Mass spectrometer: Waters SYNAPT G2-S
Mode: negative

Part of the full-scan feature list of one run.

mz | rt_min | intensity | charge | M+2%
222.960 | 0.14 | 2.2e2 | - | -
225.870 | 0.14 | 2.1e2 | - | -
400.865 | 0.14 | 2.0e2 | - | -
274.882 | 0.16 | 2.7e2 | - | -
284.268 | 0.17 | 2.5e2 | - | -
664.797 | 0.19 | 2.5e2 | - | -
291.883 | 0.22 | 3.0e2 | - | -
566.812 | 0.24 | 4.3e2 | - | -
722.831 | 0.24 | 2.8e2 | - | -
287.890 | 0.24 | 2.3e2 | - | -
550.807 | 0.24 | 2.1e2 | - | -
232.924 | 0.25 | 3.7e2 | - | -
494.910 | 0.25 | 2.2e2 | - | -
326.838 | 0.25 | 2.1e2 | - | -
738.799 | 0.27 | 3.1e2 | - | -
582.777 | 0.27 | 2.4e2 | - | -
245.880 | 0.27 | 2.2e2 | - | -
558.791 | 0.27 | 2.1e2 | - | -
388.911 | 0.29 | 3.2e2 | - | -
279.858 | 0.29 | 3.0e2 | - | -
390.898 | 0.31 | 2.5e2 | - | -
158.979 | 0.31 | 2.1e2 | - | -
326.906 | 0.32 | 3.6e2 | - | -
292.987 | 0.32 | 2.9e2 | - | -
245.897 | 0.32 | 2.4e2 | - | -
400.869 | 0.32 | 2.0e2 | - | -
702.787 | 0.34 | 3.0e2 | - | -
152.914 | 0.34 | 2.4e2 | - | -
650.762 | 0.34 | 2.2e2 | - | -
420.906 | 0.34 | 2.0e2 | - | -
507.815 | 0.36 | 3.6e2 | - | -
576.863 | 0.36 | 2.5e2 | - | -
516.830 | 0.36 | 2.3e2 | - | -
422.814 | 0.36 | 2.1e2 | - | -
150.938 | 0.36 | 2.0e2 | - | -
492.804 | 0.37 | 2.6e2 | - | -
323.857 | 0.37 | 2.3e2 | - | -
248.900 | 0.37 | 2.1e2 | - | -
565.806 | 0.37 | 2.1e2 | - | -
241.884 | 0.37 | 2.1e2 | - | -
559.793 | 0.40 | 2.0e2 | - | -
376.905 | 0.42 | 2.9e2 | - | -
132.927 | 0.42 | 2.0e2 | - | -
208.961 | 0.44 | 2.7e2 | - | -
256.911 | 0.44 | 2.6e2 | - | -
618.830 | 0.45 | 2.3e2 | - | -
526.867 | 0.45 | 2.2e2 | - | -
465.844 | 0.45 | 1.9e2 | - | -
660.859 | 0.47 | 3.4e2 | - | -
489.803 | 0.47 | 3.1e2 | - | -
245.878 | 0.47 | 2.5e2 | - | -
426.864 | 0.49 | 2.6e2 | - | -
536.881 | 0.49 | 2.0e2 | - | -
176.930 | 0.51 | 3.6e2 | - | -
490.807 | 0.51 | 3.2e2 | - | -
291.885 | 0.51 | 2.5e2 | - | -
216.944 | 0.51 | 2.4e2 | - | -
332.879 | 0.51 | 2.4e2 | - | -
647.760 | 0.51 | 2.0e2 | 1 | -
589.900 | 0.51 | 1.9e2 | - | -
290.886 | 0.52 | 3.5e2 | - | -
558.786 | 0.52 | 2.3e2 | - | -
314.906 | 0.52 | 2.2e2 | - | -
521.912 | 0.52 | 2.0e2 | - | -
290.892 | 0.54 | 4.9e2 | - | -
528.825 | 0.54 | 4.3e2 | - | -
222.960 | 0.54 | 2.4e2 | - | -
492.811 | 0.54 | 2.4e2 | - | -
238.868 | 0.54 | 2.0e2 | - | -
244.880 | 0.56 | 3.3e2 | - | -
118.966 | 0.56 | 2.3e2 | - | -
670.818 | 0.56 | 2.2e2 | - | -
502.897 | 0.56 | 2.1e2 | - | -
368.893 | 0.56 | 2.1e2 | - | -
462.877 | 0.56 | 2.0e2 | - | -
320.888 | 0.59 | 3.3e2 | - | -
322.910 | 0.59 | 2.8e2 | - | -
580.774 | 0.59 | 2.7e2 | - | -
297.900 | 0.59 | 2.3e2 | - | -
447.842 | 0.59 | 2.0e2 | - | -
724.870 | 0.60 | 3.2e2 | - | -
324.862 | 0.60 | 2.9e2 | - | -
686.780 | 0.60 | 2.4e2 | - | -
160.891 | 0.60 | 2.0e2 | - | -
240.869 | 0.62 | 3.7e2 | - | -
164.927 | 0.64 | 9.4e2 | - | -
177.846 | 0.67 | 9.6e2 | - | -
94.925 | 0.67 | 8.6e2 | - | -
141.869 | 0.67 | 8.0e2 | - | -
504.627 | 0.67 | 5.6e2 | - | -
143.865 | 0.67 | 5.0e2 | - | -
562.587 | 0.67 | 4.7e2 | - | -
166.834 | 0.67 | 4.0e2 | - | -
401.952 | 0.69 | 1.3e3 | - | -
256.014 | 0.69 | 1.2e3 | - | -
519.866 | 0.69 | 1.1e3 | - | -
461.907 | 0.69 | 6.4e2 | - | -
161.849 | 0.69 | 4.3e2 | - | -
635.782 | 0.69 | 3.3e2 | - | -
96.960 | 0.69 | 2.7e2 | - | -
257.819 | 0.71 | 1.2e3 | - | -
255.823 | 0.71 | 1.1e3 | - | -
110.976 | 0.71 | 7.1e2 | - | -
156.895 | 0.71 | 6.3e2 | - | -
125.873 | 0.71 | 5.9e2 | - | -
710.976 | 0.71 | 5.0e2 | - | -
212.024 | 0.71 | 4.2e2 | - | -
201.835 | 0.71 | 3.4e2 | - | -
226.976 | 0.71 | 3.0e2 | - | -
272.813 | 0.71 | 2.6e2 | - | -
180.859 | 0.71 | 2.1e2 | - | -
92.928 | 0.72 | 1.3e3 | - | -
222.850 | 0.72 | 7.6e2 | - | -
231.995 | 0.72 | 7.3e2 | - | -
154.898 | 0.72 | 6.6e2 | - | -
223.839 | 0.72 | 6.6e2 | - | -
276.830 | 0.72 | 4.6e2 | - | -
127.870 | 0.72 | 4.6e2 | - | -
220.844 | 0.72 | 3.0e2 | - | -
220.852 | 0.74 | 8.7e2 | - | -
278.828 | 0.74 | 5.9e2 | - | -
166.866 | 0.74 | 4.4e2 | - | -
519.921 | 0.74 | 3.9e2 | - | -
263.843 | 0.74 | 2.8e2 | - | -
286.860 | 0.74 | 2.8e2 | - | -
288.857 | 0.74 | 2.6e2 | - | -
180.878 | 0.77 | 1.1e3 | - | -
207.883 | 0.77 | 1.1e3 | - | -
186.873 | 0.77 | 8.7e2 | - | -
165.916 | 0.77 | 8.5e2 | - | -
166.924 | 0.77 | 8.3e2 | - | -
324.840 | 0.77 | 8.0e2 | - | -
265.858 | 0.77 | 6.9e2 | - | -
232.915 | 0.77 | 4.4e2 | - | -
128.036 | 0.77 | 3.9e2 | - | -
57.976 | 0.77 | 3.8e2 | - | -
120.938 | 0.77 | 3.4e2 | - | -
230.882 | 0.77 | 2.8e2 | - | -
185.876 | 0.77 | 1.9e2 | - | -
194.905 | 0.79 | 1.3e3 | - | -
166.911 | 0.79 | 9.3e2 | - | -
146.961 | 0.79 | 9.1e2 | - | -
150.915 | 0.79 | 8.9e2 | - | -
185.884 | 0.79 | 7.8e2 | - | -
224.939 | 0.79 | 3.4e2 | - | -
422.121 | 0.80 | 1.4e3 | - | -
347.002 | 0.80 | 1.2e3 | - | -
185.845 | 0.80 | 1.2e3 | - | -
261.846 | 0.80 | 6.4e2 | - | -
244.886 | 0.80 | 6.4e2 | - | -
281.853 | 0.80 | 5.9e2 | - | -
340.867 | 0.80 | 5.2e2 | - | -
226.877 | 0.80 | 3.7e2 | - | -
303.846 | 0.80 | 3.5e2 | - | -
368.984 | 0.80 | 2.5e2 | - | -
461.964 | 0.82 | 1.0e3 | - | -
154.947 | 0.82 | 8.8e2 | - | -
308.098 | 0.82 | 6.4e2 | - | -
348.999 | 0.82 | 6.2e2 | - | -
240.870 | 0.82 | 6.1e2 | - | -
238.870 | 0.82 | 5.2e2 | - | -
234.871 | 0.82 | 4.5e2 | - | -
321.855 | 0.82 | 4.4e2 | - | -
262.854 | 0.82 | 4.1e2 | - | -
172.957 | 0.82 | 3.8e2 | - | -
116.929 | 0.82 | 3.3e2 | - | -
529.952 | 0.84 | 1.1e3 | - | -
206.989 | 0.84 | 5.7e2 | - | -
157.012 | 0.84 | 3.0e2 | - | -
510.881 | 0.85 | 1.3e3 | - | -
646.855 | 0.85 | 1.2e3 | - | -
290.948 | 0.85 | 1.1e3 | - | -
782.830 | 0.85 | 1.1e3 | - | -
238.932 | 0.85 | 1.1e3 | - | -
714.841 | 0.85 | 1.0e3 | - | -
562.897 | 0.85 | 9.4e2 | - | -
102.957 | 0.85 | 9.3e2 | - | -
630.886 | 0.85 | 6.6e2 | - | -
580.865 | 0.85 | 5.0e2 | - | -
444.890 | 0.85 | 4.8e2 | - | -
170.944 | 0.85 | 4.3e2 | - | -
104.954 | 0.85 | 3.0e2 | - | -
268.966 | 0.87 | 1.3e3 | - | -
604.870 | 0.87 | 1.3e3 | - | -
374.906 | 0.87 | 1.3e3 | - | -
426.923 | 0.87 | 1.1e3 | - | -
672.857 | 0.87 | 1.0e3 | - | -
536.883 | 0.87 | 8.9e2 | - | -
494.911 | 0.87 | 6.7e2 | - | -
358.935 | 0.87 | 5.7e2 | - | -
254.926 | 0.87 | 5.6e2 | - | -
308.916 | 0.87 | 5.2e2 | - | -
902.828 | 0.87 | 5.1e2 | - | -
730.822 | 0.87 | 4.9e2 | - | -
322.913 | 0.87 | 3.7e2 | - | -
824.812 | 0.87 | 3.0e2 | - | -
684.831 | 0.87 | 2.2e2 | - | -
766.854 | 0.89 | 4.2e2 | - | -
594.851 | 0.89 | 4.2e2 | - | -
458.878 | 0.89 | 3.7e2 | - | -
376.904 | 0.89 | 3.5e2 | - | -
400.907 | 0.89 | 3.2e2 | - | -
284.268 | 0.89 | 2.5e2 | - | -
322.903 | 0.91 | 6.4e2 | - | -
666.837 | 0.91 | 4.2e2 | - | -
662.839 | 0.91 | 3.5e2 | - | -
1103.771 | 0.91 | 3.0e2 | - | -
798.797 | 0.91 | 2.6e2 | - | -
258.916 | 0.92 | 1.4e3 | - | -
734.824 | 0.92 | 7.5e2 | - | -
462.879 | 0.92 | 5.7e2 | - | -
598.852 | 0.92 | 5.7e2 | - | -
226.966 | 0.92 | 5.6e2 | - | -
174.994 | 0.92 | 5.2e2 | - | -
530.865 | 0.92 | 4.9e2 | - | -
113.989 | 0.92 | 4.6e2 | - | -
396.890 | 0.92 | 4.1e2 | - | -
368.890 | 0.92 | 3.6e2 | - | -
572.851 | 0.92 | 3.3e2 | - | -
114.989 | 0.92 | 3.2e2 | - | -
102.949 | 0.92 | 3.1e2 | - | -
420.905 | 0.92 | 2.6e2 | - | -
372.900 | 0.95 | 1.4e3 | - | -
146.939 | 0.95 | 1.0e3 | - | -
158.979 | 0.95 | 9.6e2 | - | -
398.867 | 0.95 | 8.6e2 | - | -
352.918 | 0.95 | 4.7e2 | - | -
160.977 | 0.95 | 4.0e2 | - | -
150.916 | 0.97 | 9.3e2 | - | -
330.879 | 0.97 | 8.9e2 | - | -
244.881 | 0.97 | 4.3e2 | - | -
376.881 | 0.97 | 3.2e2 | - | -
240.910 | 0.99 | 8.7e2 | - | -
279.856 | 0.99 | 4.8e2 | - | -
290.886 | 0.99 | 3.8e2 | - | -
114.936 | 0.99 | 2.6e2 | - | -
180.878 | 1.00 | 1.3e3 | - | -
368.984 | 1.00 | 2.7e2 | - | -
140.978 | 1.00 | 2.4e2 | - | -
162.968 | 1.00 | 2.3e2 | - | -
345.999 | 1.00 | 2.2e2 | - | -
297.900 | 1.00 | 2.0e2 | - | -
271.874 | 1.02 | 6.7e2 | - | -
461.965 | 1.02 | 4.7e2 | - | -
261.891 | 1.02 | 3.7e2 | - | -
489.801 | 1.02 | 3.3e2 | - | -
476.838 | 1.02 | 2.5e2 | - | -
167.918 | 1.04 | 5.4e2 | - | -
656.877 | 1.04 | 4.0e2 | - | -
349.853 | 1.04 | 2.4e2 | - | -
322.913 | 1.04 | 2.2e2 | - | -
162.894 | 1.05 | 4.0e2 | - | -
597.935 | 1.05 | 2.7e2 | - | -
647.761 | 1.05 | 2.7e2 | - | -
241.883 | 1.05 | 2.4e2 | - | -
303.846 | 1.07 | 5.7e2 | - | -
435.854 | 1.07 | 5.0e2 | - | -
292.987 | 1.07 | 4.5e2 | - | -
648.769 | 1.07 | 2.5e2 | - | -
371.833 | 1.07 | 2.4e2 | - | -
218.982 | 1.09 | 4.3e2 | - | -
89.024 | 1.09 | 3.8e2 | - | -
465.846 | 1.09 | 3.4e2 | - | -
290.890 | 1.11 | 4.1e2 | - | -
619.922 | 1.11 | 3.0e2 | - | -
176.929 | 1.11 | 2.5e2 | - | -
148.900 | 1.13 | 5.3e2 | - | -
358.874 | 1.13 | 2.9e2 | - | -
439.820 | 1.13 | 2.8e2 | - | -
178.949 | 1.13 | 2.6e2 | - | -
755.895 | 1.13 | 2.5e2 | - | -
262.927 | 1.13 | 2.4e2 | - | -
422.813 | 1.13 | 2.0e2 | - | -
528.861 | 1.15 | 4.3e2 | - | -
476.846 | 1.15 | 3.1e2 | - | -
228.895 | 1.15 | 2.8e2 | - | -
279.859 | 1.15 | 2.5e2 | - | -
86.977 | 1.15 | 2.1e2 | - | -
196.920 | 1.17 | 3.9e2 | - | -
660.859 | 1.17 | 3.5e2 | - | -
244.878 | 1.17 | 2.5e2 | - | -
580.838 | 1.19 | 2.7e2 | - | -
300.903 | 1.19 | 2.2e2 | - | -
416.893 | 1.19 | 2.1e2 | - | -
447.841 | 1.20 | 2.9e2 | - | -
502.891 | 1.20 | 2.7e2 | - | -
596.811 | 1.20 | 2.2e2 | - | -
648.826 | 1.20 | 2.1e2 | - | -
262.891 | 1.20 | 2.0e2 | - | -
281.249 | 1.22 | 3.6e2 | - | -
291.882 | 1.22 | 3.2e2 | - | -
158.893 | 1.22 | 2.0e2 | - | -
633.793 | 1.24 | 2.6e2 | - | -
407.849 | 1.25 | 5.6e2 | - | -
145.931 | 1.25 | 2.8e2 | - | -
634.802 | 1.25 | 2.7e2 | - | -
460.870 | 1.25 | 2.3e2 | - | -
274.976 | 1.27 | 7.9e2 | - | -
139.001 | 1.27 | 6.9e2 | - | -
478.937 | 1.27 | 3.7e2 | - | -
410.950 | 1.27 | 3.5e2 | - | -
323.854 | 1.27 | 3.3e2 | - | -
442.892 | 1.27 | 3.2e2 | - | -
417.844 | 1.27 | 3.0e2 | - | -
526.866 | 1.27 | 2.8e2 | - | -
627.775 | 1.27 | 2.0e2 | - | -
268.960 | 1.29 | 3.3e2 | - | -
472.919 | 1.29 | 2.5e2 | - | -
392.885 | 1.32 | 4.8e2 | - | -
155.875 | 1.32 | 2.8e2 | - | -
158.978 | 1.32 | 2.6e2 | - | -
388.912 | 1.32 | 2.2e2 | - | -
702.789 | 1.32 | 2.2e2 | - | -
186.940 | 1.32 | 2.0e2 | - | -
397.860 | 1.33 | 5.1e2 | - | -
290.889 | 1.33 | 3.6e2 | - | -
596.848 | 1.33 | 2.7e2 | - | -
436.852 | 1.33 | 2.0e2 | - | -
566.812 | 1.35 | 3.9e2 | - | -
341.868 | 1.35 | 3.2e2 | - | -
557.790 | 1.35 | 2.9e2 | - | -
508.876 | 1.35 | 2.8e2 | - | -
371.834 | 1.35 | 2.6e2 | - | -
180.912 | 1.35 | 2.4e2 | - | -
320.886 | 1.35 | 2.0e2 | - | -
533.837 | 1.37 | 2.9e2 | - | -
392.851 | 1.37 | 2.5e2 | - | -
86.976 | 1.37 | 2.5e2 | - | -
529.794 | 1.37 | 2.4e2 | - | -
423.811 | 1.37 | 2.1e2 | - | -
368.888 | 1.37 | 1.9e2 | - | -
534.841 | 1.39 | 6.7e2 | - | -
466.853 | 1.39 | 5.3e2 | - | -
208.961 | 1.39 | 3.1e2 | - | -
399.833 | 1.39 | 3.1e2 | - | -
466.883 | 1.39 | 2.5e2 | - | -
184.877 | 1.40 | 3.6e2 | - | -
408.854 | 1.40 | 2.4e2 | - | -
670.810 | 1.40 | 2.3e2 | - | -
113.989 | 1.42 | 3.9e2 | - | -
460.838 | 1.42 | 2.9e2 | - | -
376.878 | 1.42 | 2.8e2 | - | -
534.879 | 1.42 | 2.6e2 | - | -
602.860 | 1.42 | 2.5e2 | - | -
680.800 | 1.42 | 2.4e2 | - | -
165.902 | 1.42 | 2.3e2 | - | -
458.874 | 1.42 | 2.0e2 | - | -
612.811 | 1.42 | 2.0e2 | - | -
226.877 | 1.44 | 5.1e2 | - | -
322.902 | 1.44 | 4.2e2 | - | -
256.911 | 1.44 | 3.9e2 | - | -
306.915 | 1.44 | 3.9e2 | - | -
245.878 | 1.44 | 3.5e2 | - | -
490.803 | 1.44 | 2.3e2 | - | -
166.911 | 1.45 | 8.4e2 | - | -
444.866 | 1.45 | 5.7e2 | - | -
159.894 | 1.45 | 3.2e2 | - | -
397.861 | 1.47 | 3.8e2 | - | -
597.778 | 1.47 | 3.4e2 | - | -
602.824 | 1.47 | 3.0e2 | - | -
502.901 | 1.47 | 2.7e2 | - | -
559.791 | 1.47 | 2.5e2 | - | -
279.232 | 1.47 | 2.4e2 | - | -
196.921 | 1.47 | 2.2e2 | - | -
428.903 | 1.47 | 2.2e2 | - | -
634.785 | 1.50 | 2.0e2 | - | -
330.880 | 1.52 | 8.1e2 | - | -
228.893 | 1.52 | 4.5e2 | - | -
597.938 | 1.52 | 3.0e2 | - | -
718.859 | 1.52 | 2.6e2 | - | -
243.947 | 1.52 | 2.4e2 | - | -
114.989 | 1.52 | 2.3e2 | - | -
400.865 | 1.52 | 2.2e2 | - | -
578.866 | 1.52 | 2.0e2 | - | -
329.873 | 1.53 | 4.0e2 | - | -
308.892 | 1.53 | 3.6e2 | - | -
362.850 | 1.53 | 3.1e2 | - | -
670.816 | 1.53 | 2.8e2 | - | -
550.840 | 1.53 | 2.6e2 | - | -
576.861 | 1.53 | 2.5e2 | - | -
388.913 | 1.53 | 2.3e2 | - | -
494.909 | 1.53 | 2.3e2 | - | -
332.880 | 1.53 | 2.0e2 | - | -
236.870 | 1.53 | 1.9e2 | - | -
244.886 | 1.55 | 7.3e2 | - | -
379.854 | 1.55 | 2.8e2 | - | -
452.877 | 1.55 | 2.8e2 | - | -
543.822 | 1.55 | 2.7e2 | - | -
512.852 | 1.57 | 4.7e2 | - | -
634.800 | 1.57 | 2.9e2 | - | -
458.881 | 1.57 | 2.9e2 | - | -
162.968 | 1.57 | 2.8e2 | - | -
311.933 | 1.57 | 2.0e2 | - | -
157.872 | 1.57 | 1.9e2 | - | -
241.885 | 1.59 | 2.7e2 | - | -
322.915 | 1.59 | 2.1e2 | - | -
182.955 | 1.59 | 2.0e2 | - | -
281.853 | 1.62 | 2.3e2 | - | -
420.907 | 1.62 | 2.1e2 | - | -
806.780 | 1.62 | 2.1e2 | - | -
